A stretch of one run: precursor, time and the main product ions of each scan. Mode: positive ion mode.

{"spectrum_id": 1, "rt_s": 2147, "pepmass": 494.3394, "mz": [104.1067,123.1190,136.1259,173.0212,184.0746,322.3095,353.3051,354.3098,435.2234,453.2391], "ab": [22,6,6,5,9,13,100,27,10,6]}

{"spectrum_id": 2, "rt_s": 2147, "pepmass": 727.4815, "mz": [184.0729,279.2661,361.2732,362.2782,364.2620,542.4899,543.4951,666.4819,667.4838,725.5587], "ab": [48,24,100,57,39,30,23,67,44,30]}

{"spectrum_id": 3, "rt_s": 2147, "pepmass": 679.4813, "mz": [127.1501,133.0862,165.0921,177.1131,184.0720,221.1363,270.9797,291.2326,352.2871,365.1365], "ab": [35,92,34,79,100,31,31,65,37,33]}

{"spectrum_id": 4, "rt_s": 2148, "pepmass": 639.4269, "mz": [184.0724,226.9512,282.2846,283.2862,329.3098,357.3435,358.3546,635.4396,636.4364,637.4351], "ab": [47,37,100,37,45,97,50,48,75,31]}

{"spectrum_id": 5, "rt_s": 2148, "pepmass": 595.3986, "mz": [133.0850,155.0139,167.9799,199.0957,492.8369,525.2728,547.2461,592.4075,593.3471,593.4124], "ab": [27,26,40,31,26,45,29,100,38,46]}

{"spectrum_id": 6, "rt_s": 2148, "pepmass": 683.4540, "mz": [135.0921,175.0985,226.9520,283.2614,312.2967,352.2722,563.5447,679.4582,680.4562,681.4628], "ab": [74,33,36,35,32,35,81,99,100,44]}

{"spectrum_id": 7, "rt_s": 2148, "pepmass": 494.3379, "mz": [104.1072,150.1370,155.0110,184.0732,226.9501,237.2185,254.2832,322.3115,353.3032,354.3076], "ab": [12,11,13,22,14,12,11,20,100,29]}

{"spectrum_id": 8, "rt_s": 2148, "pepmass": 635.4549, "mz": [121.0621,133.0860,158.9650,226.9512,247.2056,282.2784,291.2331,292.2340,335.2591,357.3472], "ab": [14,53,41,100,31,33,23,16,19,25]}

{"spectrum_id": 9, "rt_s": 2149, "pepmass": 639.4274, "mz": [184.0751,226.9497,282.2803,283.2782,357.3453,358.3553,542.4846,635.4316,636.4401,637.4353], "ab": [52,56,98,46,77,63,32,52,100,96]}

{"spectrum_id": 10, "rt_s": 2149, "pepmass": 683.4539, "mz": [157.0901,168.1087,198.0815,226.9543,348.1847,352.2767,546.3446,563.5565,679.4589,680.4665], "ab": [57,53,51,53,51,53,77,79,72,100]}

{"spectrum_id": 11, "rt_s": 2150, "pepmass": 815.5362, "mz": [109.1366,124.9998,177.1075,184.0734,185.0768,186.0760,362.9269,419.1839,611.5458,813.7012], "ab": [4,3,6,100,8,4,6,5,4,4]}

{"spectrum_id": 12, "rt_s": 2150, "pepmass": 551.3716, "mz": [158.9671,177.0903,177.1247,226.9516,270.2764,379.1679,463.2110,548.3822,549.3372,549.3849], "ab": [39,22,22,32,28,91,34,100,80,68]}

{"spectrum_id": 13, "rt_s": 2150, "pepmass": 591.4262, "mz": [121.0630,133.0867,147.0811,177.1076,191.8083,211.1329,221.1370,247.2018,291.2320,526.2848], "ab": [21,100,22,41,14,19,18,34,70,15]}

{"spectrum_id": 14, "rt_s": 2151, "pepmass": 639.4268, "mz": [226.9503,228.9549,282.2812,283.2791,357.3466,365.1347,391.2985,635.4329,636.4375,637.4418], "ab": [24,24,58,41,56,25,21,46,100,79]}

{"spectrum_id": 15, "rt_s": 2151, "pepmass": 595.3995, "mz": [104.1135,133.0852,167.9798,526.2852,527.2851,531.7261,538.3066,591.4112,592.4097,593.4134], "ab": [20,20,29,39,31,20,23,24,100,55]}

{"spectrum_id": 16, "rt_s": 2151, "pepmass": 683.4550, "mz": [133.0855,282.2778,283.2632,312.3001,352.2852,355.0777,419.2152,526.2866,680.4703,681.4609], "ab": [44,75,77,39,67,53,55,47,100,45]}

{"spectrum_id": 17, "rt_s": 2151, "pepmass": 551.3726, "mz": [120.9654,142.0658,221.0897,287.1588,321.1394,379.1687,380.1772,548.3835,549.3383,549.3807], "ab": [19,18,18,21,19,39,21,100,61,35]}

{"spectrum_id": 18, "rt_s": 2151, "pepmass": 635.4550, "mz": [121.0660,133.0855,158.9620,177.1088,226.9518,227.9514,248.2133,282.2742,291.2282,357.3463], "ab": [26,58,21,38,100,27,22,25,56,24]}

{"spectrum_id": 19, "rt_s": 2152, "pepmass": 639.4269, "mz": [226.9548,282.2763,357.3477,358.3440,365.1297,421.2040,437.2007,635.4332,636.4362,637.4396], "ab": [26,62,34,22,18,19,20,34,100,71]}

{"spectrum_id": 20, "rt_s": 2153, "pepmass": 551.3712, "mz": [146.9858,149.0136,330.3199,379.1747,511.2830,533.9885,547.3784,548.3865,549.3391,549.3909], "ab": [34,27,32,30,36,30,30,100,97,30]}

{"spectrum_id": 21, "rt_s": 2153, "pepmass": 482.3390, "mz": [95.0874,97.1023,109.1001,123.1163,135.1145,285.2829,339.2923,341.3047,342.3047,343.3084], "ab": [8,7,8,9,6,11,6,100,24,8]}

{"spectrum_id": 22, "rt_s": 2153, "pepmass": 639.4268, "mz": [158.9652,226.9525,264.2699,282.2784,357.3448,358.3459,385.3748,635.4398,636.4360,637.4434], "ab": [19,25,19,21,26,24,14,30,100,47]}

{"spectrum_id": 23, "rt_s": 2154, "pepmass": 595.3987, "mz": [149.0499,157.1075,285.1106,342.1491,353.2965,526.2866,527.2828,591.4012,592.4058,593.4141], "ab": [22,19,22,21,21,64,20,32,100,56]}

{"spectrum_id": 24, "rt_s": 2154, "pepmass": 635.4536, "mz": [133.0860,158.9613,165.0923,177.1131,226.9518,227.9539,247.2009,248.2077,291.2300,357.3458], "ab": [46,18,11,16,100,11,23,12,29,26]}

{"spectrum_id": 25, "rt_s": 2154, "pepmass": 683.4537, "mz": [134.0909,158.9678,169.1232,226.9510,283.2597,310.3075,352.2812,472.7042,660.1775,679.4568], "ab": [60,91,51,64,77,53,100,55,53,55]}

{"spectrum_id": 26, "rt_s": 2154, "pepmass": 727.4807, "mz": [184.0725,279.2637,361.2736,362.2784,363.2839,364.2597,542.4885,666.4797,667.4807,725.5563], "ab": [52,30,100,27,20,26,39,53,31,36]}

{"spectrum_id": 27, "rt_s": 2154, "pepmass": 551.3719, "mz": [126.0517,171.0627,322.1471,379.1709,380.1773,381.1732,506.4107,507.2435,548.3845,549.3904], "ab": [21,21,22,50,27,17,21,17,100,64]}

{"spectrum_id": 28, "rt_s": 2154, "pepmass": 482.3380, "mz": [95.0838,97.1023,123.1209,165.1650,267.2679,285.2794,339.2877,341.3044,342.3082,343.3210], "ab": [7,7,7,6,7,22,11,100,32,7]}

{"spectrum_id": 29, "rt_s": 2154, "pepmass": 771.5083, "mz": [164.0099,184.0733,185.0769,186.0807,226.9522,361.2707,362.9262,430.9163,482.3422,769.5807], "ab": [3,100,6,2,5,2,3,2,2,2]}

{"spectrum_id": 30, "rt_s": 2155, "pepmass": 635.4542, "mz": [133.0866,158.9620,165.0928,177.1131,191.1075,226.9516,247.2056,291.2305,335.2542,357.3433], "ab": [37,31,17,26,12,100,21,47,20,14]}

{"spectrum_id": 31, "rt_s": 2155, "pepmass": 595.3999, "mz": [159.0096,226.9543,295.1645,324.2487,337.2901,467.2434,526.2867,527.2916,592.4108,593.4072], "ab": [20,29,21,24,21,22,63,23,100,54]}

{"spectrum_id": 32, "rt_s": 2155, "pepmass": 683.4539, "mz": [133.0845,157.1324,166.0912,178.1262,226.9486,311.2935,487.2822,503.2317,547.3514,663.4559], "ab": [57,57,57,60,95,100,80,70,93,60]}

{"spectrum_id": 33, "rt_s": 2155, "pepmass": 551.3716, "mz": [148.9893,198.9738,379.1724,380.1707,425.2066,495.2775,548.3849,549.3434,549.3874,549.5688], "ab": [26,22,89,39,25,22,100,30,72,21]}

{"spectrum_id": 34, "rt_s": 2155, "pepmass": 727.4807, "mz": [146.9824,184.0733,203.1814,279.2625,361.2741,362.2798,364.2632,542.4863,666.4796,725.5608], "ab": [23,45,16,15,100,23,20,16,32,17]}

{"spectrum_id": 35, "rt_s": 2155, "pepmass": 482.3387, "mz": [95.0851,109.1007,123.1160,137.1314,267.2696,285.2777,303.2881,339.2884,341.3058,342.3076], "ab": [10,5,5,6,6,14,6,8,100,23]}

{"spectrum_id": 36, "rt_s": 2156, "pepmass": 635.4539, "mz": [131.0702,133.0861,158.9632,177.1124,209.1159,226.9512,247.2026,291.2332,335.2640,633.3883], "ab": [15,45,22,30,14,100,40,75,15,15]}

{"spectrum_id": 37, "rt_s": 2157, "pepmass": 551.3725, "mz": [229.1011,270.2829,319.9919,321.1417,379.1671,391.3161,447.3349,506.4196,548.3836,549.3838], "ab": [17,23,17,17,65,25,19,22,100,40]}

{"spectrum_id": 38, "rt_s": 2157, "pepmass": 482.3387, "mz": [101.0579,109.1010,137.1284,285.2769,310.3122,339.2878,341.3035,342.3079,343.3145,413.0889], "ab": [6,12,7,17,16,9,100,30,6,6]}

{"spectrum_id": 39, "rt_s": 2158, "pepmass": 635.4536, "mz": [133.0858,158.9615,165.0898,177.1115,226.9524,247.2088,248.2059,291.2313,292.2279,335.2497], "ab": [72,14,28,38,100,17,13,27,27,13]}

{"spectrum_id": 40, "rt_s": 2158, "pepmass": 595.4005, "mz": [184.1114,185.9910,241.2158,301.1429,509.2843,526.2909,527.2845,592.3583,592.4109,593.4109], "ab": [18,21,21,20,21,100,22,23,86,45]}

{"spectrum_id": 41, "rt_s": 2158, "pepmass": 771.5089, "mz": [133.0851,164.0100,184.0734,185.0755,186.0802,226.9503,362.9269,430.9149,768.5999,769.5988], "ab": [2,4,100,12,2,6,3,2,2,2]}

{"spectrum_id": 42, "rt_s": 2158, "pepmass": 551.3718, "mz": [111.1207,121.0577,144.0776,147.9833,379.1684,380.1859,449.3392,548.3846,549.3344,549.3829], "ab": [17,16,17,16,44,16,16,100,28,50]}

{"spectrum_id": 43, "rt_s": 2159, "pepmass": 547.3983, "mz": [133.0847,146.9816,165.0899,177.1102,207.9987,247.2029,341.3069,342.3096,379.1693,487.2761], "ab": [12,100,16,13,15,17,40,19,27,49]}

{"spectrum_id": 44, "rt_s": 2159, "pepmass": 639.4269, "mz": [177.1115,226.9487,282.2776,320.1415,357.3451,459.2975,609.3279,635.4360,636.4380,637.4391], "ab": [11,20,24,9,12,10,9,22,100,47]}

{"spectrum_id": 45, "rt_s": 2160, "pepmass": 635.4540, "mz": [121.0629,133.0873,147.0803,158.9615,211.1358,226.9523,247.2036,291.2359,357.3385,362.9324], "ab": [20,78,19,48,18,100,42,29,21,25]}

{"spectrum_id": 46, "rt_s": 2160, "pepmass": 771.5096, "mz": [133.0851,164.0081,184.0737,185.0776,226.9509,362.9255,430.9123,627.5373,768.5064,768.5775], "ab": [3,5,100,9,10,6,6,2,2,4]}

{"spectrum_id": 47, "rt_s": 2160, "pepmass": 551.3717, "mz": [121.0665,134.0888,198.9743,199.0593,221.0527,226.9553,379.1676,548.3817,549.3221,549.3842], "ab": [14,14,17,15,14,22,51,100,19,22]}

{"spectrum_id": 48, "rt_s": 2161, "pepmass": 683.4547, "mz": [133.0863,226.9522,273.2194,282.2733,283.6992,292.2379,311.2979,412.0977,487.2798,546.3520], "ab": [76,100,53,53,51,53,67,56,67,71]}

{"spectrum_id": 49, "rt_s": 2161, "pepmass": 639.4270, "mz": [158.9645,226.9545,282.2787,292.2310,357.3485,361.2444,365.1361,635.4401,636.4370,637.4279], "ab": [16,26,25,23,46,19,30,39,100,49]}

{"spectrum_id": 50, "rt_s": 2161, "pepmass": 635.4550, "mz": [121.0655,133.0856,158.9654,165.0921,177.1101,209.1158,226.9526,247.2026,291.2301,362.9210], "ab": [16,42,34,27,48,16,100,25,43,17]}

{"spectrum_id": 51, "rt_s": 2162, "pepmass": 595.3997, "mz": [133.0860,158.9620,226.9531,309.1704,319.9243,526.2925,527.2883,591.4027,592.4131,593.4150], "ab": [37,29,34,22,20,61,19,40,100,59]}

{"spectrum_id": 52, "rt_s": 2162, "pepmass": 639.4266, "mz": [121.0139,158.9651,253.2136,282.2735,292.2293,329.3197,357.3475,635.4302,636.4307,637.4379], "ab": [25,71,32,36,25,25,48,39,100,52]}

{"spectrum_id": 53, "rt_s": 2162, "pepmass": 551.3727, "mz": [226.9515,282.2777,289.1735,343.3061,379.1656,380.1736,535.0225,548.3835,549.3401,549.3934], "ab": [12,11,12,13,23,18,12,100,19,27]}

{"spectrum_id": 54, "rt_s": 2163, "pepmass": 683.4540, "mz": [133.0873,158.9646,177.1115,226.9524,308.2809,311.2972,411.0937,422.2412,487.2733,546.3521], "ab": [34,69,35,91,42,100,48,37,57,38]}

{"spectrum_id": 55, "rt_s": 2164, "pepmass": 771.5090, "mz": [120.9641,125.0019,164.0065,184.0735,185.0768,186.0762,226.9507,362.9259,430.9153,768.5820], "ab": [3,3,7,100,8,2,7,4,3,2]}

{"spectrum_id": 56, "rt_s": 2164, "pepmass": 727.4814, "mz": [184.0734,203.1828,361.2713,362.2776,364.2595,365.2686,542.4869,666.4802,667.4797,725.5551], "ab": [68,22,100,55,43,28,34,52,31,21]}

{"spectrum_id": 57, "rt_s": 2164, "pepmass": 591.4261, "mz": [133.0866,147.0775,165.0900,177.1139,247.2051,248.2059,291.2312,292.2327,447.2582,589.3463], "ab": [60,22,30,32,54,26,100,27,19,20]}

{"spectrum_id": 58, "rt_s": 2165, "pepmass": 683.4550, "mz": [133.0869,178.1210,226.9546,305.0455,311.2969,411.0920,487.2784,535.2390,547.3610,681.6303], "ab": [42,39,100,39,94,55,45,47,60,39]}

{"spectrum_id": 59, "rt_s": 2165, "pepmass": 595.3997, "mz": [104.1056,226.9516,296.2724,310.9279,324.2525,506.7884,524.2683,591.4072,592.4107,593.4144], "ab": [18,15,9,9,8,9,11,10,100,27]}

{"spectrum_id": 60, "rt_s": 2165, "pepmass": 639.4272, "mz": [193.1156,202.1680,227.9578,282.2802,357.3483,362.9128,635.4320,636.4449,637.4008,637.4405], "ab": [40,40,44,68,65,41,38,71,38,100]}

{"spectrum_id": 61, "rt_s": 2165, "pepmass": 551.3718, "mz": [210.1057,233.1074,379.1689,380.1690,413.0909,447.3439,451.2124,547.3990,548.3851,549.3873], "ab": [16,18,85,21,23,24,21,18,100,59]}

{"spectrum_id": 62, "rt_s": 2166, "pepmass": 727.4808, "mz": [184.0722,361.2721,362.2763,363.2788,364.2615,542.4929,543.4947,666.4755,667.4804,725.5513], "ab": [41,100,68,17,32,40,18,59,39,23]}

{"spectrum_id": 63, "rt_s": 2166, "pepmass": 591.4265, "mz": [121.0649,133.0864,158.9630,165.0895,177.1134,209.1201,247.2042,248.2084,273.2185,291.2295], "ab": [30,100,23,27,22,26,51,18,26,39]}

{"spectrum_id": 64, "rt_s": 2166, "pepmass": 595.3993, "mz": [133.0868,155.1822,226.9514,299.0678,313.2669,577.1245,591.3867,591.4205,592.4129,593.4099], "ab": [13,14,24,11,11,11,14,16,100,72]}

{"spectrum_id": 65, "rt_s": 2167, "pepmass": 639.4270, "mz": [133.0846,145.0888,158.9645,226.9508,248.2320,281.2499,282.2741,510.0696,628.9513,636.4451], "ab": [78,51,84,61,59,47,100,53,53,55]}

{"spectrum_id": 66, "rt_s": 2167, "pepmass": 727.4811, "mz": [135.1163,146.9791,157.1025,184.0713,361.2732,362.2762,364.2591,542.4894,583.5027,666.4825], "ab": [16,18,18,37,100,24,24,32,15,42]}

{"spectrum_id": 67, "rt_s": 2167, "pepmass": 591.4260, "mz": [133.0863,158.9670,165.0906,177.1101,209.1115,226.9516,247.2089,291.2318,292.2320,341.2010], "ab": [100,26,41,24,25,41,49,70,22,23]}

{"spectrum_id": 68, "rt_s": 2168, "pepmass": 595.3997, "mz": [133.0885,264.1116,313.2705,316.2439,405.4933,510.2717,591.3048,591.4011,592.4124,593.4105], "ab": [7,6,6,8,7,7,7,17,100,37]}

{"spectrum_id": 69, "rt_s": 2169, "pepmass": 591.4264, "mz": [133.0859,165.0893,177.1115,191.1095,247.2065,291.2279,447.2610,524.2723,589.3527,589.4046], "ab": [83,58,91,25,41,100,25,23,28,22]}

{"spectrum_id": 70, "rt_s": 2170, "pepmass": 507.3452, "mz": [142.0587,153.1290,230.1073,342.3032,363.2950,461.2672,462.2689,463.2617,504.3596,505.3622], "ab": [21,43,17,17,22,19,23,18,100,56]}

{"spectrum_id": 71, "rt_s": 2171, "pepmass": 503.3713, "mz": [120.9656,153.1267,164.0093,247.2062,339.2874,341.3047,342.3063,381.2888,461.2637,462.2613], "ab": [89,40,40,43,40,72,28,26,100,46]}

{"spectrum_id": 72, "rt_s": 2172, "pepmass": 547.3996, "mz": [121.0649,133.0853,146.9807,165.0910,184.0763,247.2057,291.2335,379.1717,487.2737,545.3261], "ab": [32,40,39,61,46,62,100,76,36,39]}

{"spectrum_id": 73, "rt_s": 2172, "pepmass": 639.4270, "mz": [104.1155,158.9620,168.1170,174.9380,226.9530,282.2807,283.2632,301.1428,365.1372,521.2569], "ab": [51,65,47,63,73,100,55,73,53,74]}

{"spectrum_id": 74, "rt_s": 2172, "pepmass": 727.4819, "mz": [184.0743,226.9518,361.2713,362.2769,364.2594,542.4874,543.4881,666.4820,667.4816,725.5641], "ab": [51,31,100,69,42,46,28,70,51,25]}

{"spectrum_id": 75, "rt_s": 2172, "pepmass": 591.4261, "mz": [89.0605,121.0660,133.0869,165.0909,177.1140,247.2051,291.2321,301.1343,465.2234,526.2871], "ab": [19,24,100,31,31,23,71,20,21,40]}

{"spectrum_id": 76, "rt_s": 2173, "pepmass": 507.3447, "mz": [153.1297,164.0137,195.0020,341.3029,443.2521,461.2608,462.2625,463.2758,504.3576,505.3581], "ab": [25,25,49,41,31,58,37,24,100,58]}

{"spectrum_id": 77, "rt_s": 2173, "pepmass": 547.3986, "mz": [121.0620,146.9825,177.1149,247.2052,291.2308,292.2364,379.1687,380.1780,487.2735,545.3720], "ab": [63,87,60,68,99,51,100,49,57,49]}

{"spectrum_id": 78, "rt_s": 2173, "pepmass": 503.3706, "mz": [120.9653,153.1268,339.2891,341.3067,342.3090,443.2447,461.2626,462.2632,501.2961,501.3368], "ab": [27,22,21,70,20,17,100,25,13,16]}

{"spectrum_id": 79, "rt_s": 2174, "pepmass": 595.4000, "mz": [105.1140,135.0897,199.0901,210.1201,526.2868,527.2944,577.0197,591.3967,592.4118,593.4158], "ab": [9,8,9,9,20,29,9,18,100,54]}

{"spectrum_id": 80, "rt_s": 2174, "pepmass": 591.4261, "mz": [121.0665,133.0865,165.0912,177.1122,209.1229,247.2055,291.2291,292.2346,301.1447,526.2794], "ab": [62,100,51,54,33,96,92,33,36,61]}

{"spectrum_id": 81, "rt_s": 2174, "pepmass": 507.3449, "mz": [120.9668,153.1297,171.1399,341.3039,342.3069,443.2486,461.2627,462.2734,504.3559,505.3622], "ab": [20,32,22,32,35,23,87,41,100,78]}

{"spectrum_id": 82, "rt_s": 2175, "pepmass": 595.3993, "mz": [117.8981,176.9846,226.9637,465.2355,526.2914,527.2941,536.3069,591.4065,592.4093,593.4130], "ab": [12,13,16,20,20,18,12,12,100,56]}

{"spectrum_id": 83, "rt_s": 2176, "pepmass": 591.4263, "mz": [121.0639,133.0859,165.0896,177.1122,209.1186,247.2050,291.2294,292.2330,403.2389,524.2918], "ab": [41,98,44,61,57,100,93,39,28,31]}

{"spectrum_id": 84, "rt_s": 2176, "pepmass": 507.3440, "mz": [153.1274,194.9998,341.3011,342.3120,381.1897,461.2646,462.2683,495.4533,504.3593,505.3649], "ab": [22,49,79,23,17,92,57,20,100,39]}

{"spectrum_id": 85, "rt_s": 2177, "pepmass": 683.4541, "mz": [133.0857,226.9541,263.2478,264.2703,277.1079,291.2437,311.2932,317.2137,482.2098,549.3052], "ab": [100,95,70,68,62,76,70,68,65,84]}

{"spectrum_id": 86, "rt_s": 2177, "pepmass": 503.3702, "mz": [120.9659,145.9984,195.0055,341.3055,342.3053,381.3056,443.2555,459.2451,461.2646,462.2638], "ab": [12,11,19,46,13,12,20,10,100,28]}

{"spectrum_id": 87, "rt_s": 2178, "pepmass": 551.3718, "mz": [184.0745,257.1089,300.0694,337.3124,379.1709,380.1699,419.1846,548.2729,548.3855,549.3920], "ab": [10,7,8,8,38,7,8,7,100,27]}

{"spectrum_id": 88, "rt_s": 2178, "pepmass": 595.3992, "mz": [133.0846,255.0664,269.2512,352.0163,374.9413,465.2350,526.2866,527.2932,592.4113,593.4081], "ab": [13,10,11,10,10,12,100,19,44,12]}

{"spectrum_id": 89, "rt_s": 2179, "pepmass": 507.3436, "mz": [120.9674,195.0026,341.3057,444.2553,461.2652,462.2674,463.2577,504.3577,505.3106,505.3616], "ab": [21,22,25,18,100,22,17,53,15,28]}

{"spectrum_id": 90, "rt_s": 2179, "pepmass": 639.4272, "mz": [133.0792,226.9519,226.9905,243.1340,313.3691,357.3466,361.2595,366.1392,546.3487,637.3959], "ab": [39,100,41,44,42,44,39,61,41,46]}

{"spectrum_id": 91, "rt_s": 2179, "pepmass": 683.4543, "mz": [104.1074,158.9650,226.9521,247.2076,255.1678,283.2631,310.2867,311.2996,430.0923,488.2823], "ab": [43,46,100,48,43,54,43,44,46,50]}

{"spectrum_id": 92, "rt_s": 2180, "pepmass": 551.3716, "mz": [119.0341,126.0674,166.0913,186.0886,321.1292,379.1699,419.1868,506.4101,548.3849,549.3862], "ab": [6,6,7,9,6,26,8,6,100,38]}

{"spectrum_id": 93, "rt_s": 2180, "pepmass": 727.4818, "mz": [133.1006,184.0744,279.2675,361.2720,362.2763,364.2612,526.2821,542.4924,666.4800,667.4886], "ab": [13,27,13,100,35,17,21,23,17,18]}

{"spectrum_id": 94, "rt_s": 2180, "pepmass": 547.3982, "mz": [104.1066,133.0853,146.9816,165.0914,184.0772,209.1189,247.2093,291.2305,379.1698,487.2802], "ab": [40,70,67,62,35,33,31,76,61,100]}

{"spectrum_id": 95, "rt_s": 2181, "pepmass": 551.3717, "mz": [139.0653,218.1288,338.7048,379.1707,380.1712,465.2561,495.2982,547.3795,548.3842,549.3879], "ab": [6,6,6,24,8,6,8,11,100,43]}

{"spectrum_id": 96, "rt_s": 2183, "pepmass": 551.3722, "mz": [184.0766,199.0929,226.9487,379.1717,380.1716,381.1647,547.2832,547.3856,548.3842,549.3871], "ab": [12,7,6,42,14,7,7,12,100,51]}

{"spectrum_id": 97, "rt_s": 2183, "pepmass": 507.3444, "mz": [120.9656,195.0017,341.3037,342.3080,443.2522,461.2645,462.2668,463.2686,504.3597,505.3563], "ab": [13,25,43,13,21,100,61,12,37,18]}

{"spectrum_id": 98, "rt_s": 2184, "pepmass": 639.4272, "mz": [158.9713,177.0957,226.9518,227.9532,228.9538,282.2765,283.2608,357.3504,362.9356,594.4276], "ab": [37,39,100,40,39,78,64,45,39,40]}

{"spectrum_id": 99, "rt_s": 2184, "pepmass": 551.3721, "mz": [164.0057,184.0703,198.9836,270.2762,321.1502,379.1741,465.2434,547.3737,548.3834,549.3862], "ab": [7,16,7,11,6,43,6,8,100,30]}

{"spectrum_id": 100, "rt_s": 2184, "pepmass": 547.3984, "mz": [104.1070,133.0873,146.9818,165.0911,247.2031,248.2085,291.2342,379.1688,487.2790,488.2827], "ab": [82,12,16,15,26,12,32,34,100,39]}

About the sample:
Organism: Homo sapiens
Instrument: maXis
Study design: Sputum samples from people with cystic fibrosis are compared with samples from non-CF (healthy) individuals by LC-MS/MS on a maXis instrument. The design supports a comparison of disease groups.
Sample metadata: method: maXis instrument, HPLC; material: sputum; clinical group: cystic fibrosis
Data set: CF sputum HPLC CF v non-CF maxis
Accession: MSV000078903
